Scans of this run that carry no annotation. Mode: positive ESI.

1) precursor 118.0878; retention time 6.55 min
mass/charge | Relative intensity
---: | ---:
101.1216 | 1006
118.0856 | 9999

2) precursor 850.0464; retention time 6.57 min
mass/charge | Relative intensity
---: | ---:
228.9147 | 1178
259.9789 | 1316
319.9280 | 2333
321.2435 | 1178
485.0070 | 1501
513.9836 | 1293
675.9913 | 2610
807.9944 | 9999
809.0038 | 1339
850.0417 | 6718

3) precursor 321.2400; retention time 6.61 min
mass/charge | Relative intensity
---: | ---:
161.9471 | 9821
196.9848 | 6605
281.1598 | 7500
284.2549 | 3750
317.0876 | 9999
318.8965 | 5536

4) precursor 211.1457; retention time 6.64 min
mass/charge | Relative intensity
---: | ---:
155.1372 | 608
182.1151 | 660
183.1510 | 505
211.1466 | 9999

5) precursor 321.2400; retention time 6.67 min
mass/charge | Relative intensity
---: | ---:
175.1514 | 887
214.1700 | 1638
224.8777 | 1467
263.2012 | 1229
304.2112 | 1194
321.2442 | 9999

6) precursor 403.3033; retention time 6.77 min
mass/charge | Relative intensity
---: | ---:
85.0321 | 2871
112.0512 | 2318
123.1218 | 2353
129.0562 | 5707
137.1406 | 2318
147.0623 | 5952
239.2051 | 2110
287.9424 | 2076
385.2974 | 9999
386.2895 | 2595

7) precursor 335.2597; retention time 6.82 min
mass/charge | Relative intensity
---: | ---:
151.0992 | 8627
164.9238 | 7394
185.1747 | 9726
199.1453 | 9999
243.2128 | 6712
333.2022 | 4793

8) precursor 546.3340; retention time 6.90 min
mass/charge | Relative intensity
---: | ---:
263.0483 | 4167
319.1117 | 3259
375.1719 | 9809
430.9005 | 1183
431.2289 | 3498
432.2555 | 1921
487.2995 | 9999
488.2936 | 3344
489.3076 | 1510
509.2568 | 1166

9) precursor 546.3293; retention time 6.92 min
mass/charge | Relative intensity
---: | ---:
120.0613 | 2079
223.8884 | 2135
263.0470 | 9999
319.1096 | 3960
375.1738 | 6630
376.1826 | 3174
431.2354 | 4184
432.2370 | 2079
487.2946 | 3764
488.2970 | 2275

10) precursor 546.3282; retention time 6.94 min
mass/charge | Relative intensity
---: | ---:
119.0837 | 4865
263.0437 | 9999
319.1108 | 4931
348.0033 | 1959
375.1628 | 3986
416.1971 | 2095
431.2520 | 1959
432.2414 | 2466
487.3006 | 6757
488.2997 | 2230

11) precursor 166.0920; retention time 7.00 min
mass/charge | Relative intensity
---: | ---:
120.0854 | 4711
138.0386 | 3798
166.0930 | 9999

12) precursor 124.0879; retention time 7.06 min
mass/charge | Relative intensity
---: | ---:
91.4772 | 415
124.0880 | 9999

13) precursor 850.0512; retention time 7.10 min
mass/charge | Relative intensity
---: | ---:
275.9924 | 1844
403.7365 | 1787
451.3158 | 1527
452.3052 | 1527
523.9803 | 1499
563.9599 | 3630
675.9768 | 2680
807.9655 | 7836
808.0024 | 9999
850.0621 | 3371

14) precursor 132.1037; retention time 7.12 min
mass/charge | Relative intensity
---: | ---:
86.0978 | 4101
87.0988 | 2358
132.1043 | 9999

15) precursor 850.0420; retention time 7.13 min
mass/charge | Relative intensity
---: | ---:
180.8988 | 1594
245.9353 | 1628
389.9308 | 2259
451.2894 | 1661
521.1095 | 1462
543.9506 | 1661
563.9422 | 1661
807.8378 | 1727
807.9889 | 9999
850.0456 | 4519

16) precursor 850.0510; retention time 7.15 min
mass/charge | Relative intensity
---: | ---:
203.1367 | 2032
225.0503 | 2430
228.9113 | 1913
233.1174 | 2311
299.1460 | 2112
324.7310 | 1913
545.0138 | 2071
607.9981 | 2112
807.9976 | 9999
850.0498 | 8964

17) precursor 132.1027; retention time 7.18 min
mass/charge | Relative intensity
---: | ---:
86.0945 | 1626
132.1056 | 9999

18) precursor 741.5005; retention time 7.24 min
mass/charge | Relative intensity
---: | ---:
80.9492 | 1492
199.0954 | 1546
289.1827 | 1188
313.1938 | 1243
411.2275 | 9999
412.1975 | 1271
412.2474 | 1629
413.2128 | 1492
413.2630 | 2486
492.7527 | 1409

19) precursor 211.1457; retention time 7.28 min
mass/charge | Relative intensity
---: | ---:
114.0982 | 1172
211.1454 | 9999

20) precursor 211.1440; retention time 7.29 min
mass/charge | Relative intensity
---: | ---:
82.0191 | 1089
155.8643 | 262
193.0230 | 590
211.1472 | 9999

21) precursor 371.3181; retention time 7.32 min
mass/charge | Relative intensity
---: | ---:
138.9022 | 2115
161.1359 | 2115
164.0448 | 1535
224.9833 | 1741
255.2301 | 1672
314.1619 | 1535
355.2286 | 1570
368.9943 | 1877
369.3010 | 1843
371.3170 | 9999

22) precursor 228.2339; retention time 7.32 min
mass/charge | Relative intensity
---: | ---:
95.0827 | 467
169.0916 | 590
181.1034 | 448
209.1914 | 562
228.2353 | 9999

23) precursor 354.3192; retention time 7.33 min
mass/charge | Relative intensity
---: | ---:
142.9504 | 5438
167.1454 | 4561
179.1839 | 9999
255.2057 | 3859
299.2696 | 4210
331.3139 | 8600
332.3196 | 6668
335.2994 | 7195
349.1942 | 8774
352.2750 | 4915

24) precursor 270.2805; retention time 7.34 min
mass/charge | Relative intensity
---: | ---:
88.0814 | 1459
102.0883 | 1114
116.1090 | 1034
149.0057 | 478
182.0945 | 1432
228.2176 | 1088
270.2831 | 9999

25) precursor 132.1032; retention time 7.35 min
mass/charge | Relative intensity
---: | ---:
86.0987 | 3674
132.1033 | 9999

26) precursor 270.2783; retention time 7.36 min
mass/charge | Relative intensity
---: | ---:
164.9282 | 7256
211.0356 | 9999

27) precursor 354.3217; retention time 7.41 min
mass/charge | Relative intensity
---: | ---:
80.0242 | 5077
114.0651 | 4078
127.1114 | 7307
219.2009 | 3693
236.0599 | 3924
302.1472 | 4309
313.2901 | 5231
319.2961 | 7849
331.2714 | 4001
331.3055 | 9999

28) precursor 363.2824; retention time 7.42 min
mass/charge | Relative intensity
---: | ---:
151.0974 | 9999
162.9052 | 2394
184.8959 | 6897
229.1923 | 6479
291.1131 | 7183
317.1692 | 5632

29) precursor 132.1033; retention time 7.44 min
mass/charge | Relative intensity
---: | ---:
86.0970 | 2113
121.9664 | 1598
132.1006 | 9999

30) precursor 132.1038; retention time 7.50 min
mass/charge | Relative intensity
---: | ---:
86.0991 | 4072
87.1007 | 1289
92.8778 | 515
121.9656 | 2629
132.1020 | 9999

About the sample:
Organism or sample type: Staphylococcus epidermidis
Acquired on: maXis
Setting: healthy human skin isolate
Material: bacterial culture supernatant extract
Medium: Tryptic Soy Broth
Extract: methanol
Dataset: Staphylococcus healthy skin isolates
